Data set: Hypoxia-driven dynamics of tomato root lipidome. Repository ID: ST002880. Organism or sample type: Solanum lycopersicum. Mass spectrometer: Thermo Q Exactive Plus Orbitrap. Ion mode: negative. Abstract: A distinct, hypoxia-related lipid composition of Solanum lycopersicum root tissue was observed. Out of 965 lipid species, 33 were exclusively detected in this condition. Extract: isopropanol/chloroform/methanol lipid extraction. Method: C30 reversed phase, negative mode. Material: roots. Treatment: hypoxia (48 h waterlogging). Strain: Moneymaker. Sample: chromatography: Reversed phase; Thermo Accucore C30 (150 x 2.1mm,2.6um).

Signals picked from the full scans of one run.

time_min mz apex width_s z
30.72 427.2854 6.3e4 178 -
30.72 369.1939 5.8e4 79 -
30.74 200.8049 6.9e4 95 -
30.74 194.8531 5.5e4 130 -
30.77 181.8367 4.5e5 159 -
30.80 149.0234 7.2e4 219 -
30.80 319.8173 6.1e4 110 -
30.82 152.0343 1.5e5 652 -
30.82 112.9978 9.2e4 21 -
30.93 164.8352 7.0e4 76 -
30.93 167.0704 5.6e4 29 -
30.96 277.8214 1.9e5 138 -
30.96 128.0341 7.9e4 631 -
30.98 395.9979 5.8e4 183 -
31.01 180.0658 5.2e4 212 -
31.04 275.8243 5.7e5 163 -
31.04 112.9803 2.7e5 39 -
31.04 112.9446 2.5e5 21 -
31.04 297.9248 6.3e4 155 -
31.20 113.0229 3.2e5 15 -
31.20 313.9714 7.6e4 207 -
31.25 439.8213 7.6e4 110 -
31.31 257.8568 8.3e4 134 -
31.31 321.8143 5.5e4 152 -
31.36 583.5298 5.5e4 229 -
31.39 112.9975 6.5e4 15 -
31.42 483.1958 7.3e4 130 -
31.52 158.8921 7.8e4 21 -
31.55 527.4668 8.7e4 475 -
31.58 163.0027 6.1e4 68 -
31.60 112.9804 2.9e5 55 -
31.60 112.9455 2.5e5 18 -
31.69 138.0185 4.2e5 66 -
31.69 112.9976 1.0e5 13 -
31.71 353.2125 2.4e5 644 1
31.71 407.1689 2.3e5 485 -
31.74 459.8866 1.8e5 294 -
31.79 113.0236 3.3e5 11 -
31.82 555.4982 7.4e4 104 1
31.88 112.9451 2.7e5 26 -
31.93 113.0227 3.0e5 13 -
32.01 194.0816 3.6e5 654 -
32.04 158.8920 8.3e4 23 -
32.09 113.0237 3.3e5 11 -
32.12 460.8872 7.3e4 253 -
32.15 145.0495 4.4e5 142 -
32.15 232.9864 1.8e5 537 -
32.17 528.8746 1.0e5 198 -
32.20 113.0226 3.6e5 6 -
32.20 127.0388 1.1e5 859 -
32.20 100.9447 6.8e4 60 -
32.23 139.0026 1.3e5 894 -
32.23 408.1723 5.4e4 292 -
32.25 112.9804 2.8e5 60 -
32.25 112.9458 2.7e5 7 -
32.25 112.9976 8.4e4 44 -
32.28 113.0237 3.2e5 11 -
32.28 162.0187 1.3e5 854 -
32.28 112.9717 5.7e4 41 -
32.33 119.0337 5.4e4 84 -
32.36 100.9322 5.5e5 185 -
32.36 113.0227 3.6e5 13 -
32.36 158.8921 8.3e4 23 -
32.36 360.1935 7.3e4 280 -
32.36 158.9900 5.3e4 29 -
32.39 159.1017 6.7e4 418 -
32.47 112.9908 1.1e5 70 -
32.47 211.8458 5.8e4 28 -
32.66 139.0058 8.5e4 290 -
32.69 112.9449 2.9e5 8 -
32.71 112.9975 7.2e4 18 -
32.77 112.9804 3.1e5 50 -
32.82 242.0822 9.1e4 336 -
32.82 215.0094 6.7e4 772 -
32.88 113.0230 3.6e5 13 -
32.88 527.8738 2.2e5 274 -
32.90 138.0185 3.9e5 29 -
32.90 158.8920 6.9e4 6 -
32.93 145.0495 4.0e5 73 -
32.93 112.9801 2.8e5 23 -
32.93 211.0972 5.5e4 336 -
33.04 112.9724 6.6e4 23 -
33.09 113.0233 3.4e5 32 -
33.12 386.2087 7.0e4 376 -
33.17 207.8363 1.7e5 437 -
33.20 207.1385 3.0e5 652 -
33.20 145.0859 1.7e5 1454 -
33.20 183.0655 7.6e4 318 -
33.25 112.9806 3.1e5 75 -
33.25 172.9404 5.2e4 368 -
33.34 112.9976 8.4e4 24 -
33.42 323.0475 5.2e4 97 -
33.44 112.9731 5.7e4 13 -
33.47 158.8921 9.6e4 13 -
33.52 138.0185 3.9e5 45 -
33.55 113.0233 3.5e5 16 -
33.55 211.8457 5.2e4 6 -
33.58 187.1332 5.4e4 20 -
33.71 294.1795 7.5e4 487 -
33.74 112.9971 8.7e4 13 -
